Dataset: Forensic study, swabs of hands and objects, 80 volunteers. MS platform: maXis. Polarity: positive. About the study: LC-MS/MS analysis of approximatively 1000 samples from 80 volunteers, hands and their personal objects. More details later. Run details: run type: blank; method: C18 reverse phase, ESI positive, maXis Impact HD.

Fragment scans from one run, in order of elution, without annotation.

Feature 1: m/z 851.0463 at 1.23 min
msms = [(157.0901,0.18),(187.9391,0.24),(230.9190,0.18),(247.9194,0.18),(277.9463,0.21),(328.9575,0.17),(329.3109,0.16),(333.0225,0.16),(339.2144,0.19),(339.9447,0.18),(359.9443,0.17),(366.9551,0.18),(381.9565,0.19),(397.0128,0.20),(431.9641,0.18),(439.9831,0.17),(451.9640,0.17),(474.8305,0.16),(523.9276,0.17),(543.9625,0.32),(544.7305,0.16),(563.9688,0.21),(571.0980,0.16),(585.9919,0.18),(591.7178,0.21),(593.9879,0.17),(655.9776,0.25),(675.9648,0.52),(676.9751,0.22),(807.9936,1.00),(808.1416,0.18),(808.9835,0.35),(809.0173,0.58),(810.0811,0.19),(812.4818,0.22),(851.0510,0.59)]

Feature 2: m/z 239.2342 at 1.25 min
msms = [(85.0977,0.91),(97.0955,0.62),(121.1008,0.67),(146.9710,0.54),(153.9294,0.62),(156.1869,0.71),(163.0910,0.55),(180.0417,0.14),(182.1980,0.39),(185.0669,0.58),(188.1272,0.87),(200.2016,0.84),(222.1974,1.00),(223.0813,0.61),(239.2332,0.78)]

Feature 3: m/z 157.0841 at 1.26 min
msms = [(99.0602,0.21),(106.9878,0.43),(133.9807,0.43),(139.0719,0.48),(139.9924,0.29),(140.0747,0.15),(142.9478,0.09),(157.0840,1.00)]

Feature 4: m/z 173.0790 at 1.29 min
msms = [(84.9694,0.28),(91.0556,0.28),(108.0520,0.33),(109.0980,0.25),(114.0978,0.58),(121.0987,0.42),(150.0209,0.54),(155.1058,0.57),(156.9656,0.45),(157.0802,0.47),(173.0761,1.00)]

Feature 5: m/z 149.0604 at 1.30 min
msms = [(88.9623,0.88),(105.0338,0.74),(116.9759,0.65),(122.0127,0.94),(136.9237,0.36),(149.0639,1.00)]

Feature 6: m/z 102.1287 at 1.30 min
msms = [(79.0178,0.42),(88.0227,0.64),(89.0260,0.47),(90.0172,0.47),(97.0314,1.00),(98.0322,0.64),(100.0321,0.59)]

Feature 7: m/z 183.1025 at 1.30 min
msms = [(97.9672,0.63),(105.0664,0.50),(113.9637,0.53),(116.9759,0.30),(124.1143,0.27),(137.0865,0.38),(141.9634,0.55),(153.0504,0.38),(155.0736,0.45),(155.1008,0.50),(159.9682,1.00),(160.9455,0.30),(166.0289,0.12),(170.0539,0.52),(177.9835,0.46),(183.1036,0.29)]

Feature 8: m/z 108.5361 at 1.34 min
msms = [(97.5112,0.12),(98.5128,1.00),(100.7131,0.07),(106.0323,0.35)]

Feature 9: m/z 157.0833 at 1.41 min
msms = [(74.8749,0.06),(91.9970,0.49),(113.9810,0.23),(139.9665,0.53),(157.0815,1.00)]

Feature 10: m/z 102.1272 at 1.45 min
msms = [(79.0318,0.57),(88.0402,0.34),(93.9424,0.51),(102.1307,1.00)]

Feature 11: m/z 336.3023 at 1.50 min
msms = [(77.0476,0.44),(151.0991,0.75),(229.1525,1.00),(246.0955,0.35),(252.9660,0.40),(275.2653,0.46),(277.0988,0.77),(308.8954,0.41),(319.2702,0.51)]

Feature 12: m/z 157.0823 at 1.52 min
msms = [(95.0807,0.32),(97.0642,0.37),(135.5824,0.48),(145.5431,0.30),(146.4101,0.28),(153.4785,0.06),(157.0832,1.00)]

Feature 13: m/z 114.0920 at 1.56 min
msms = [(101.1206,0.36),(103.5214,0.32),(104.9726,0.24),(111.5324,0.44),(114.0908,1.00)]

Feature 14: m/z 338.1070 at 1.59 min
msms = [(151.0941,0.89),(181.0890,0.66),(196.0674,0.69),(211.1061,0.86),(215.0583,0.45),(222.9687,0.98),(229.0983,0.20),(292.0741,0.43),(294.1740,0.63),(298.0806,0.42),(319.2773,0.49),(320.2939,1.00),(335.9749,0.40)]

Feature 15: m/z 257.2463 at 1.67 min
msms = [(85.1014,0.76),(97.0984,0.15),(99.0761,0.77),(115.0745,0.58),(155.9983,0.53),(177.1092,0.67),(183.1654,0.66),(187.1634,0.47),(203.1360,0.32),(212.9934,1.00),(215.0495,0.46),(218.0831,0.80),(220.2108,0.43),(229.0230,0.66),(238.2168,0.48),(239.1545,0.67),(239.2027,0.66),(240.2324,0.44),(241.1281,0.59)]

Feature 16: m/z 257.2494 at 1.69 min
msms = [(76.0721,0.36),(83.0871,0.39),(88.0776,0.16),(103.0749,0.23),(112.0853,0.24),(115.0766,0.31),(119.0902,0.30),(125.0372,0.36),(143.1096,0.29),(165.1309,0.17),(168.1435,0.19),(177.1594,0.22),(179.1041,0.21),(209.9868,0.33),(215.2039,0.35),(220.2077,0.21),(221.1158,0.22),(235.0609,0.31),(239.1196,0.27),(239.1595,0.22),(240.1535,0.21),(247.9981,0.16),(257.2495,1.00)]

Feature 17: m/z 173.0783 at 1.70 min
msms = [(101.0566,0.30),(110.1073,0.31),(114.0893,0.39),(127.9863,0.51),(148.9733,0.31),(149.9454,0.37),(151.0599,0.39),(155.1043,0.25),(173.0790,1.00)]

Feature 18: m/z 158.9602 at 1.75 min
msms = [(95.0844,0.48),(106.9904,0.44),(113.9641,0.46),(116.9737,0.31),(117.0683,0.23),(124.9994,0.49),(141.0953,1.00),(141.9656,0.58)]

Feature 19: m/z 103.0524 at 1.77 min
msms = [(80.0210,0.46),(88.0253,1.00),(91.0271,0.22),(99.8731,0.23),(100.1275,0.26),(103.0527,0.39)]

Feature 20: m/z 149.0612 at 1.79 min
msms = [(92.9183,0.81),(105.0338,0.81),(111.0166,0.43),(121.9007,0.92),(130.0116,0.86),(132.0984,1.00)]

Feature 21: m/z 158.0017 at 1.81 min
msms = [(95.0846,0.63),(97.0662,1.00),(101.0247,0.76),(111.0816,0.12),(124.9982,0.71),(125.0262,0.25),(127.1624,0.49),(139.0721,0.37),(141.0931,0.64),(158.0025,0.67)]

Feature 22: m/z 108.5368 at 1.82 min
msms = [(86.0079,0.24),(89.5106,0.51),(98.5130,1.00)]

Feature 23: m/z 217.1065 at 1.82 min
msms = [(137.0935,0.38),(151.0746,0.38),(151.1088,0.49),(157.0753,0.30),(160.9960,0.37),(171.1392,0.31),(180.9473,0.21),(197.1182,0.38),(199.1384,0.34),(200.1271,0.31),(217.1053,1.00)]

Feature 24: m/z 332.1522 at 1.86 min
msms = [(93.0525,0.47),(105.0347,0.50),(105.1030,0.06),(149.0593,1.00),(149.0833,0.43),(150.0595,0.48),(231.0823,0.05),(271.1514,0.42),(290.0730,0.36),(296.2266,0.33),(305.0431,0.28),(313.0703,0.26)]

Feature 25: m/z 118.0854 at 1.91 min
msms = [(108.0251,0.41),(113.9619,0.28),(118.0842,1.00)]

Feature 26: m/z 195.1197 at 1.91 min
msms = [(89.0657,0.81),(107.0439,0.64),(122.1027,0.67),(133.0863,1.00),(159.0822,0.87),(179.0811,0.93)]

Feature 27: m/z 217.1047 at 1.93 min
msms = [(103.8574,0.08),(114.9742,0.23),(125.0927,0.28),(147.9946,0.27),(176.1263,0.33),(192.9427,0.28),(194.9859,0.27),(202.1115,0.32),(217.1022,1.00)]

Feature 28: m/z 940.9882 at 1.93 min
msms = [(251.0975,0.70),(286.2765,0.25),(377.4592,0.65),(395.4695,0.40),(397.1831,0.21),(397.8846,0.22),(434.9646,0.49),(544.0300,0.27),(545.9512,0.18),(565.9599,0.59),(566.7121,0.73),(619.0819,0.40),(627.5039,0.48),(637.8992,0.26),(658.2116,0.16),(665.0685,0.37),(676.6997,0.13),(677.6464,0.25),(740.8956,0.26),(807.8080,0.24),(811.4677,0.30),(817.4699,0.26),(821.1741,0.39),(837.9554,0.13),(840.7198,0.21),(857.5298,0.32),(858.9566,0.26),(859.4694,0.16),(902.0133,0.26),(903.0166,0.30),(922.0704,0.70),(940.9794,1.00)]

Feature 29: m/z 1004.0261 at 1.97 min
msms = [(227.1196,0.24),(273.9145,0.23),(277.9264,0.14),(321.9145,0.18),(420.8768,0.24),(428.0069,0.26),(466.0907,0.26),(474.5143,0.31),(488.8591,0.17),(509.1426,0.14),(509.9189,0.20),(573.9709,0.16),(576.1065,0.19),(614.9047,0.14),(641.1620,0.22),(684.0108,0.12),(721.2349,0.14),(731.9786,0.22),(807.8251,0.24),(819.2614,0.17),(855.7263,0.32),(906.2394,0.15),(922.0162,0.14),(928.0380,0.14),(943.3552,0.15),(943.7277,0.25),(943.9792,1.00),(944.9250,0.22),(944.9841,0.15),(945.6218,0.20),(945.9956,0.19),(946.9609,0.18),(948.0256,0.12),(949.3849,0.16),(957.9061,0.21),(968.6779,0.17)]

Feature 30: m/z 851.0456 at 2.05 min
msms = [(164.9547,0.13),(175.9904,0.15),(225.9377,0.12),(227.9231,0.12),(243.9513,0.11),(247.9355,0.14),(248.9114,0.11),(250.9054,0.14),(255.9804,0.11),(287.9945,0.12),(292.9034,0.10),(324.2012,0.11),(327.9775,0.11),(339.9397,0.16),(359.9478,0.11),(411.9344,0.10),(429.9296,0.11),(431.9363,0.11),(451.9319,0.21),(472.9567,0.10),(506.7681,0.11),(541.9688,0.13),(543.9597,0.12),(544.9810,0.10),(563.9905,0.21),(583.9750,0.10),(655.9657,0.10),(656.9811,0.14),(675.9758,0.29),(760.9087,0.14),(807.6069,0.16),(807.9995,1.00),(808.9866,0.19),(809.0018,0.23),(809.0135,0.12),(809.5776,0.13)]

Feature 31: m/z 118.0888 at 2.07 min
msms = [(87.0433,0.50),(118.0855,1.00)]

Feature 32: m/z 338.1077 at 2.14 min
msms = [(152.0951,1.00),(215.0494,0.41),(229.2787,0.56),(261.0346,0.52),(275.1266,0.59),(279.1540,0.32),(297.2436,0.57),(319.2798,0.65),(331.1967,0.57),(334.9517,0.72)]

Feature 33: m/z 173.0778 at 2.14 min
msms = [(110.0177,0.15),(110.9140,0.46),(110.9726,0.45),(113.0597,0.51),(155.1255,0.34),(173.0784,1.00)]

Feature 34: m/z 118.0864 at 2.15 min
msms = [(118.0877,1.00),(118.1398,0.09),(118.3278,0.09),(118.4489,0.11)]

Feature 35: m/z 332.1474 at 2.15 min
msms = [(149.0594,1.00),(150.0598,0.34),(177.0668,0.47),(195.1081,0.11),(298.0049,0.04),(303.1158,0.41),(308.9545,0.29),(312.9542,0.18),(314.2003,0.36),(317.1176,0.17),(317.1813,0.50),(324.0438,0.31)]

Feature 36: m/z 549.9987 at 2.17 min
msms = [(133.9646,0.40),(176.9901,0.25),(177.0086,0.39),(185.9550,0.35),(207.0417,0.36),(208.9769,0.46),(264.9222,0.31),(293.1723,0.27),(294.8595,0.33),(313.2249,0.43),(316.2756,0.12),(337.1088,0.31),(339.0716,0.23),(365.1219,0.25),(380.8734,0.29),(414.9357,0.21),(470.9821,0.42),(481.0887,0.18),(493.1097,0.36),(502.2050,0.28),(510.3140,0.10),(517.3434,0.13),(519.0087,1.00),(522.8880,0.27),(525.1496,0.17),(526.4852,0.43),(527.0030,0.45),(528.0234,0.33),(528.4941,0.47),(532.5141,0.29),(538.4850,0.53),(538.9833,0.36),(540.4981,0.27)]

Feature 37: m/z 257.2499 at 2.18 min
msms = [(95.0845,0.87),(113.1379,0.54),(117.0920,0.65),(125.9926,0.76),(131.1131,0.77),(135.1152,0.88),(144.9920,0.49),(153.1290,0.88),(153.9467,0.36),(164.1030,0.73),(168.1512,0.80),(176.1184,1.00),(179.0509,0.82),(181.0782,0.74),(192.0078,0.50),(193.1996,0.81),(195.0026,0.59),(204.1458,0.53),(207.0560,0.76),(238.2534,0.19),(239.1195,0.81),(239.1584,0.24),(240.2213,0.76)]

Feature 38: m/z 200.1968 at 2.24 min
msms = [(95.0885,0.42),(102.0965,0.57),(111.1193,0.38),(137.0586,0.38),(185.1103,0.41),(200.1991,1.00)]

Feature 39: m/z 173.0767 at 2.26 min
msms = [(98.9515,0.28),(102.9721,0.25),(131.9979,0.21),(155.1083,0.22),(156.0679,0.20),(169.9866,0.16),(170.0384,0.25),(171.0638,0.33),(173.0778,1.00)]

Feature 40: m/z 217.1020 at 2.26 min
msms = [(99.0425,0.24),(113.9641,0.35),(143.0692,0.30),(153.1070,0.33),(177.0854,0.29),(181.1345,0.11),(182.0829,0.20),(183.0928,0.29),(195.0416,0.49),(199.0907,0.27),(199.1749,0.32),(200.1918,0.22),(201.1182,0.35),(207.0579,0.47),(217.1026,1.00)]
